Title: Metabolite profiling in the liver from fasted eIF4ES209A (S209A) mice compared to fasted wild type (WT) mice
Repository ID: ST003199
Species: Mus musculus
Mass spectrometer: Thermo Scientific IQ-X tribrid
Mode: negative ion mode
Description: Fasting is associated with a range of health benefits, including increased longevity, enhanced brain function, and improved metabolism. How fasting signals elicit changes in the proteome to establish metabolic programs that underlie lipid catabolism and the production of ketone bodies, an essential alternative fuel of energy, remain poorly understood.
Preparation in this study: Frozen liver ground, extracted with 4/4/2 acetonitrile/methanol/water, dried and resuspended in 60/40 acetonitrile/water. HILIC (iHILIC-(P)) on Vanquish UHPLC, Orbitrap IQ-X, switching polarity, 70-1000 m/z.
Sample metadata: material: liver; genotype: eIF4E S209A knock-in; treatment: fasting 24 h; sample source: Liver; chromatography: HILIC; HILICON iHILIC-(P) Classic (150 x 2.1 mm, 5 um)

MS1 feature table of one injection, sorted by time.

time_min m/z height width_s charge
9.62 112.988 1.6e4 58 -
9.62 261.073 1.1e4 8 -
9.65 306.065 6.6e4 8 -
9.65 204.999 4.6e4 27 -
9.65 274.093 2.0e4 9 -
9.65 243.062 1.6e4 22 -
9.65 93.019 1.2e4 8 -
9.65 233.030 1.2e4 39 -
9.65 231.110 9.1e3 8 -
9.67 102.056 1.1e5 63 1
9.67 116.983 2.3e4 61 -
9.67 105.019 1.8e4 24 -
9.67 313.004 9.4e3 9 -
9.67 635.013 8.9e3 6 -
9.70 165.040 7.1e4 9 -
9.70 303.083 3.7e4 9 -
9.70 862.024 2.2e4 11 1
9.70 679.193 1.6e4 19 1
9.70 255.995 1.4e4 9 -
9.70 172.025 1.3e4 8 -
9.70 304.078 8.7e3 9 -
9.72 840.043 7.0e4 11 1
9.72 290.099 5.1e4 8 -
9.72 764.049 4.7e4 11 1
9.72 82.452 3.4e4 9 -
9.72 82.454 2.1e4 9 -
9.72 247.057 1.3e4 9 -
9.72 517.126 1.1e4 11 -
9.72 154.975 1.1e4 13 -
9.72 780.021 1.0e4 8 -
9.72 753.058 9.5e3 6 -
9.72 229.046 9.4e3 9 -
9.72 953.155 8.7e3 9 -
9.72 82.564 7.8e3 8 -
9.75 310.008 5.5e4 9 2
9.75 445.015 1.5e4 6 -
9.75 370.978 1.4e4 6 -
9.75 272.078 8.3e3 8 -
9.75 247.082 8.3e3 8 -
9.75 305.110 8.2e3 9 -
9.75 318.512 8.0e3 8 -
9.75 260.125 7.5e3 8 -
9.78 338.066 6.1e4 9 -
9.78 236.023 2.3e4 8 -
9.78 93.019 1.3e4 35 -
9.78 111.000 1.2e4 283 -
9.78 358.948 9.6e3 9 -
9.80 326.021 1.0e5 9 2
9.80 356.990 7.2e4 9 1
9.80 653.155 5.7e4 9 1
9.80 326.074 5.0e4 8 2
9.80 674.027 2.4e4 8 -
9.80 205.035 2.3e4 9 -
9.80 210.972 2.2e4 11 -
9.80 284.911 2.1e4 13 -
9.80 72.450 1.3e4 8 -
9.80 329.513 1.3e4 8 -
9.80 171.911 1.0e4 11 -
9.80 72.451 8.1e3 8 -
9.80 643.117 7.8e3 9 -
9.83 402.011 1.7e4 9 -
9.83 593.042 1.5e4 9 -
9.83 175.025 1.5e4 11 -
9.83 450.982 1.4e4 6 -
9.86 282.953 9.0e4 13 -
9.86 449.024 8.9e4 8 1
9.86 407.053 1.2e4 9 -
9.86 114.936 1.2e4 19 -
9.86 772.000 1.1e4 9 -
9.88 116.929 9.2e4 36 -
9.88 289.068 8.4e4 14 1
9.88 665.068 7.8e4 9 1
9.88 332.031 5.2e4 11 2
9.88 271.057 5.2e4 14 1
9.88 134.895 2.4e4 11 -
9.88 268.974 1.2e4 13 -
9.88 293.534 1.1e4 9 -
9.88 216.919 8.4e3 6 -
9.88 136.892 8.3e3 8 -
9.88 252.943 7.5e3 11 -
9.91 588.075 9.1e4 9 1
9.91 216.909 6.1e4 6 -
9.91 196.885 6.0e4 8 -
9.91 196.932 5.1e4 6 -
9.91 195.927 4.7e4 6 -
9.91 97.959 3.9e4 9 -
9.91 176.917 3.0e4 6 -
9.91 118.942 2.8e4 11 -
9.91 308.048 9.5e3 9 -
9.91 232.883 9.4e3 6 -
9.91 197.886 7.6e3 6 -
9.93 79.957 1.3e5 8 -
9.93 194.936 7.0e4 14 -
9.93 96.962 6.7e4 8 1
9.93 154.966 3.4e4 25 -
9.93 96.964 3.3e4 9 -
9.93 96.956 2.9e4 6 -
9.93 829.062 1.4e4 8 -
9.93 96.965 1.3e4 11 -
9.96 388.056 5.3e4 6 -
9.96 174.937 2.9e4 6 -
9.96 365.091 2.3e4 13 -
9.96 807.079 2.0e4 6 -
9.99 731.096 2.5e4 14 -
9.99 404.044 1.9e4 16 -
9.99 152.535 1.2e4 13 -
9.99 929.298 9.4e3 30 1
10.01 667.064 1.1e5 9 1
10.01 85.029 8.6e4 28 -
10.01 254.991 5.3e4 9 -
10.01 333.029 5.3e4 9 2
10.01 91.030 4.8e4 17 -
10.01 272.089 4.2e4 8 -
10.01 140.072 3.7e4 161 -
10.01 304.061 3.0e4 8 -
10.01 334.026 2.7e4 8 -
10.01 672.058 2.6e4 9 1
10.01 966.205 2.4e4 8 2
10.01 338.048 2.3e4 8 -
10.01 152.785 2.0e4 9 -
10.01 223.046 1.6e4 14 -
10.01 296.063 1.6e4 6 -
10.01 322.060 1.6e4 6 -
10.01 378.061 1.5e4 8 -
10.01 152.789 1.5e4 9 -
10.01 76.267 1.2e4 6 -
10.01 671.058 1.1e4 8 -
10.01 76.268 9.6e3 8 -
10.01 296.114 8.7e3 13 -
10.01 917.220 8.1e3 6 1
10.01 245.067 7.8e3 16 -
10.04 195.051 6.0e4 14 1
10.04 305.085 1.3e4 8 -
10.04 977.196 1.2e4 9 2
10.06 633.126 7.7e4 11 1
10.06 261.073 4.1e4 9 -
10.06 247.057 4.0e4 8 -
10.06 353.004 2.7e4 9 -
10.06 229.046 2.5e4 9 -
10.06 215.056 2.3e4 164 -
10.06 276.558 2.2e4 9 2
10.06 649.098 1.7e4 11 1
10.06 175.998 1.2e4 6 -
10.06 321.065 9.1e3 11 -
10.09 554.123 9.2e4 8 1
10.09 610.113 2.3e4 9 -
10.09 201.077 1.5e4 9 -
10.09 309.065 1.3e4 6 -
10.09 695.188 1.0e4 9 -
10.09 244.952 8.9e3 8 -
10.09 822.232 8.8e3 11 -
10.09 214.833 8.6e3 17 -
10.12 395.088 4.9e4 11 1
10.12 266.900 2.2e4 6 -
10.12 352.071 1.6e4 8 -
10.12 203.056 1.4e4 14 -
10.12 400.049 1.2e4 8 -
10.12 655.107 1.0e4 9 -
10.12 304.553 8.3e3 11 -
10.12 753.080 8.1e3 9 -
10.12 325.071 7.8e3 6 -
10.14 744.083 1.2e5 9 1
10.14 371.538 1.2e5 9 2
10.14 246.062 3.7e4 6 -
10.14 194.906 2.4e4 9 -
10.14 228.051 2.3e4 8 -
10.14 339.075 2.2e4 8 -
10.14 231.992 2.2e4 8 -
10.14 766.063 1.1e4 6 -
10.14 276.072 7.7e3 8 -
10.14 638.030 7.5e3 8 -
10.17 336.016 9.8e4 9 1
10.17 773.197 5.8e4 9 1
10.17 217.072 3.5e4 8 -
10.17 386.095 2.1e4 9 2
10.20 167.504 1.6e4 9 -
10.20 176.936 1.0e4 70 -
10.20 187.025 8.9e3 9 -
10.22 267.038 2.1e4 9 -
10.22 111.012 9.8e3 8 -
10.22 595.062 8.6e3 11 2
10.25 87.009 1.1e5 17 1
10.25 546.074 5.0e4 11 2
10.25 217.016 3.7e4 11 -
10.25 294.993 1.8e4 13 -
10.25 554.060 1.3e4 11 2
10.25 216.020 9.9e3 11 -
10.25 354.061 9.8e3 8 -
10.25 231.000 9.7e3 11 -
10.25 640.140 9.7e3 11 -
10.25 267.289 7.9e3 9 -
10.28 273.002 4.3e4 9 -
10.28 184.955 1.4e4 13 -
10.28 273.942 7.7e3 11 -
10.30 191.012 3.2e4 14 -
10.33 482.961 6.1e4 9 1
10.33 275.017 5.9e4 14 1
10.33 621.037 4.1e4 8 1
10.33 251.962 1.7e4 8 -
10.33 201.136 1.6e4 14 -
